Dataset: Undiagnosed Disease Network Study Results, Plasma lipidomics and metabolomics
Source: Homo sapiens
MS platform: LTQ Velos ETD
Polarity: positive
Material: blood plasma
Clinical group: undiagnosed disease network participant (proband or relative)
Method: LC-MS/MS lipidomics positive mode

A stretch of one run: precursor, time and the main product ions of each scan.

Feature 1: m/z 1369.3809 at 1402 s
STRONG (33-100%): 324.940, 429.072, 1318.291, 1333.565, 1334.327
MEDIUM (8-33%): 340.970, 355.033, 371.241, 445.074, 446.161, 504.030, 806.614, 809.761, 811.854, 898.476, 1369.393
WEAK (0-8%): 429.716, 502.833, 1344.950

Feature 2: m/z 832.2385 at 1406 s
STRONG (33-100%): 149.045, 221.085, 281.051, 299.062, 355.070
MEDIUM (8-33%): 147.066, 225.043, 239.095, 266.999, 285.010, 341.018, 344.977, 359.029, 400.985, 415.037
WEAK (0-8%): 167.056, 207.033, 326.966, 418.996, 429.089, 612.608

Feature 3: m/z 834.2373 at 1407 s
STRONG (33-100%): 149.045, 221.085, 281.051, 299.062, 355.070, 356.071, 357.068
MEDIUM (8-33%): 147.066, 151.042, 222.085, 223.081, 225.043, 239.096, 267.000, 282.051, 283.049, 285.010, 300.062, 301.060, 341.018, 342.019, 343.015, 359.028, 360.030, 361.027, 400.984, 415.037, 416.038, 417.035
WEAK (0-8%): 167.056, 207.032, 286.010, 287.007, 344.976, 401.987, 402.983

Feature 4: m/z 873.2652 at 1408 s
STRONG (33-100%): 812.974, 813.743, 814.751, 835.646, 843.604
MEDIUM (8-33%): 205.137, 270.198, 579.762, 682.524, 689.545, 690.676, 702.612, 710.831, 724.689, 781.772, 793.819, 828.758, 836.484, 854.735
WEAK (0-8%): 267.324, 409.350, 492.879, 496.527, 553.540, 663.551, 685.006, 747.808, 838.677, 855.693

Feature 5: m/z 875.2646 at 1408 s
STRONG (33-100%): 815.706, 816.643, 835.734
MEDIUM (8-33%): 570.922, 639.188, 663.790, 691.779, 692.638, 830.969, 833.168, 844.135, 856.622, 857.701, 858.772
WEAK (0-8%): 271.780, 618.510, 839.945, 845.570, 847.934

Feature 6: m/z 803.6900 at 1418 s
STRONG (33-100%): 184.005
MEDIUM (8-33%): 184.996, 784.722, 785.648
WEAK (0-8%): 186.043

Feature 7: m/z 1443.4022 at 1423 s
STRONG (33-100%): 1409.241
MEDIUM (8-33%): 324.920, 355.002, 356.005, 356.926, 371.040, 428.990, 430.012, 445.052, 503.088, 504.045, 577.933, 1407.839, 1408.581
WEAK (0-8%): 340.936, 431.044, 812.704, 965.107

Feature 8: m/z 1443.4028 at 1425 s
STRONG (33-100%): 1407.164, 1408.231
MEDIUM (8-33%): 325.072, 340.929, 355.097, 356.154, 429.076, 430.159, 445.156, 503.186, 1336.160
WEAK (0-8%): 371.247, 400.936, 446.055, 810.166, 1138.214, 1186.477, 1391.339

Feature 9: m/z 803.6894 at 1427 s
STRONG (33-100%): 183.988
MEDIUM (8-33%): 185.018, 784.572, 785.600

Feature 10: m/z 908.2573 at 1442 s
STRONG (33-100%): 149.045, 221.085, 225.043, 281.051, 285.010, 299.062, 341.018, 342.018, 343.016, 355.070, 356.071, 357.067, 359.029
MEDIUM (8-33%): 147.066, 207.032, 222.085, 223.081, 226.043, 227.039, 239.095, 266.999, 282.051, 283.049, 287.006, 300.062, 301.059, 360.029, 361.026, 400.984, 402.982, 415.036, 416.035, 417.036, 429.089, 430.091, 431.087

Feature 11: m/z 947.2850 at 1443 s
STRONG (33-100%): 884.652, 911.468, 928.673, 937.657
MEDIUM (8-33%): 193.154, 258.132, 291.324, 302.080, 369.341, 548.151, 548.813, 549.641, 566.910, 592.505, 639.686, 641.676, 646.712, 707.620, 712.963, 774.773, 807.124, 812.040, 835.618, 838.690, 855.464, 865.526, 878.713, 883.750, 887.295, 888.575, 889.763, 890.637, 895.501, 913.180, 929.439, 930.299

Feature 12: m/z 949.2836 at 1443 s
STRONG (33-100%): 453.020, 478.221, 579.485, 622.429, 768.925, 819.776, 860.582, 885.768, 886.740, 890.365, 902.685, 909.943, 917.194, 919.043, 928.627, 931.831
MEDIUM (8-33%): 207.990, 265.331, 310.345, 347.097, 371.116, 397.379, 442.363, 627.904, 656.506, 808.153, 826.634, 835.538, 874.514, 889.043, 889.687, 912.829, 932.846
WEAK (0-8%): 635.414

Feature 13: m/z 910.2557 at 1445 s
STRONG (33-100%): 357.060, 429.044, 430.063, 431.066, 432.046, 433.038
MEDIUM (8-33%): 283.040, 341.010, 342.063, 343.008, 355.043, 356.030, 358.132, 359.112
WEAK (0-8%): 267.049, 269.101, 281.072, 282.004, 327.022, 344.061, 345.107, 505.008, 507.096, 824.756, 893.236

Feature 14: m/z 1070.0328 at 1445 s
STRONG (33-100%): 627.657, 724.567, 1009.831, 1051.792
MEDIUM (8-33%): 341.398, 346.773, 459.302, 465.557, 502.387, 626.393, 628.559, 708.544, 723.670, 725.553, 726.502, 739.564, 763.458, 765.487, 766.551, 812.822, 880.242, 885.854, 900.428, 906.568, 928.141, 966.195, 975.695, 984.810, 1006.626, 1011.904, 1031.034, 1033.331, 1052.943, 1053.696, 1054.328
WEAK (0-8%): 441.243

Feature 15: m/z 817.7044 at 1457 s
STRONG (33-100%): 184.048
MEDIUM (8-33%): 185.018, 186.017, 799.658

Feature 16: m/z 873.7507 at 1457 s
STRONG (33-100%): 615.329, 635.457, 814.548, 815.642, 855.833, 856.856
MEDIUM (8-33%): 324.117, 429.115, 564.867, 574.538, 599.545, 618.506, 633.559, 688.624, 690.684, 691.468, 705.705, 813.458, 828.641, 837.636, 842.108, 854.844
WEAK (0-8%): 261.141, 310.366, 484.593, 508.285, 530.121, 586.560, 588.266, 595.834, 670.610, 722.557, 743.624, 771.318, 838.739

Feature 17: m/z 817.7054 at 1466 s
STRONG (33-100%): 183.975
MEDIUM (8-33%): 184.994, 185.988, 799.600

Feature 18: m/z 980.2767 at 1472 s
STRONG (33-100%): 149.045, 221.085, 225.043, 281.051, 299.062, 341.018, 355.071, 359.029, 415.037
MEDIUM (8-33%): 147.066, 167.056, 207.033, 239.095, 266.999, 285.010, 326.967, 344.977, 400.984, 429.089, 475.004
WEAK (0-8%): 209.012, 295.104, 324.986, 418.998

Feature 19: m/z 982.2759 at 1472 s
STRONG (33-100%): 149.045, 221.084, 225.043, 281.051, 285.009, 299.062, 341.017, 343.015, 355.070, 359.029
MEDIUM (8-33%): 147.066, 167.055, 207.032, 222.085, 223.081, 226.043, 227.039, 239.095, 266.998, 282.051, 283.049, 286.010, 300.063, 301.060, 342.018, 344.977, 356.071, 357.068, 360.029, 361.026, 400.985, 415.037, 416.039, 417.037, 429.089, 431.086

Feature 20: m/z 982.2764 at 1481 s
STRONG (33-100%): 280.979, 282.938, 340.998, 355.007, 356.061, 429.097, 429.964, 431.015, 503.013, 504.017, 505.008
MEDIUM (8-33%): 266.952, 281.948, 284.968, 298.931, 299.909, 324.945, 342.016, 342.986, 356.997, 358.960, 414.985, 415.956, 837.640, 887.670, 888.697, 965.109
WEAK (0-8%): 221.042, 264.930, 428.245, 548.482, 615.424, 947.032, 949.177, 950.918, 963.900

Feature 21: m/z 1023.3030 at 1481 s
STRONG (33-100%): 627.764, 849.428, 851.806, 853.699, 933.717, 955.969, 960.776, 963.659, 964.439, 1004.513, 1005.358
MEDIUM (8-33%): 445.338, 503.285, 556.642, 577.037, 674.351, 710.655, 711.467, 715.588, 739.769, 751.713, 785.786, 795.492, 809.989, 840.866, 852.925, 856.803, 879.671, 888.932, 937.543, 977.797, 985.784, 987.337, 989.257
WEAK (0-8%): 390.068, 1006.797

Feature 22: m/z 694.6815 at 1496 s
STRONG (33-100%): 636.503, 676.603
MEDIUM (8-33%): 618.605, 677.437
WEAK (0-8%): 309.155, 311.307, 635.444, 658.557, 659.568

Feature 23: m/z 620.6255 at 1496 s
STRONG (33-100%): 264.281, 265.281, 601.668, 602.600
MEDIUM (8-33%): 250.260, 251.256, 266.271, 589.637, 590.628
WEAK (0-8%): 252.281, 282.275, 283.331, 354.393, 355.394, 601.036

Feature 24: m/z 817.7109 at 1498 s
STRONG (33-100%): 184.009
MEDIUM (8-33%): 184.964, 757.515, 799.709
WEAK (0-8%): 185.993, 798.906

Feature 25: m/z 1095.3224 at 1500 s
STRONG (33-100%): 484.362, 732.636, 751.849, 785.691, 786.662, 788.676, 813.638, 814.796, 815.574, 1011.664, 1034.647, 1036.187, 1054.029, 1060.566, 1063.554, 1076.759, 1078.766
MEDIUM (8-33%): 402.277, 455.193, 688.619, 732.028, 737.719, 757.508, 760.626, 787.798, 812.815, 837.817, 853.591, 909.928, 956.078, 992.162, 1008.105, 1038.407, 1040.031, 1052.839, 1055.113

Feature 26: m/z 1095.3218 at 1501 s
STRONG (33-100%): 430.319, 751.606, 785.705, 786.692, 813.494, 814.611, 1078.109
MEDIUM (8-33%): 428.448, 465.465, 484.417, 492.214, 561.441, 612.570, 711.618, 729.718, 733.802, 750.430, 759.546, 767.437, 783.557, 787.651, 788.403, 815.810, 888.896, 901.521, 951.845, 953.869, 981.847, 1004.546, 1009.659, 1036.690, 1058.670, 1065.394, 1075.025, 1077.301
WEAK (0-8%): 1072.930

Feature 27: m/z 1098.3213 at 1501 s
STRONG (33-100%): 1079.747, 1080.671
MEDIUM (8-33%): 458.254, 641.455, 825.186, 830.039, 896.456, 924.840, 928.566, 992.353, 1013.542, 1025.750, 1037.800, 1038.653, 1051.286, 1051.967, 1053.003, 1081.310, 1096.669
WEAK (0-8%): 703.828, 851.682, 853.592, 920.492, 977.973, 1002.933, 1049.970, 1075.061

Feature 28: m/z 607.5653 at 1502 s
STRONG (33-100%): 267.219, 607.561
MEDIUM (8-33%): 137.033, 151.172, 249.248, 551.295
WEAK (0-8%): 165.131, 323.353, 325.338, 588.686, 589.650

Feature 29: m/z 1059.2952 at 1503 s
STRONG (33-100%): 281.037, 283.013, 355.073, 356.051, 357.046, 358.011, 430.169, 431.100, 432.054, 505.102, 506.102
MEDIUM (8-33%): 265.037, 266.936, 267.976, 269.020, 282.012, 284.024, 285.011, 298.966, 301.088, 326.935, 341.072, 342.100, 343.079, 344.045, 359.052, 417.044, 429.165, 433.143, 434.143, 503.034, 504.190, 507.083, 999.369, 1042.354
WEAK (0-8%): 360.165

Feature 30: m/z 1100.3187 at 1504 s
STRONG (33-100%): 280.975, 645.390, 679.153, 737.362, 757.527, 791.624, 801.775, 822.364, 843.449, 847.719, 879.624, 907.874, 1011.919, 1014.645, 1015.630, 1059.439, 1064.628, 1074.705, 1076.678, 1077.668, 1084.891
MEDIUM (8-33%): 309.267, 319.321, 647.450, 677.481, 716.374, 728.538, 804.531, 868.679, 870.766, 979.645, 1039.925, 1040.633, 1056.662, 1057.626, 1063.896
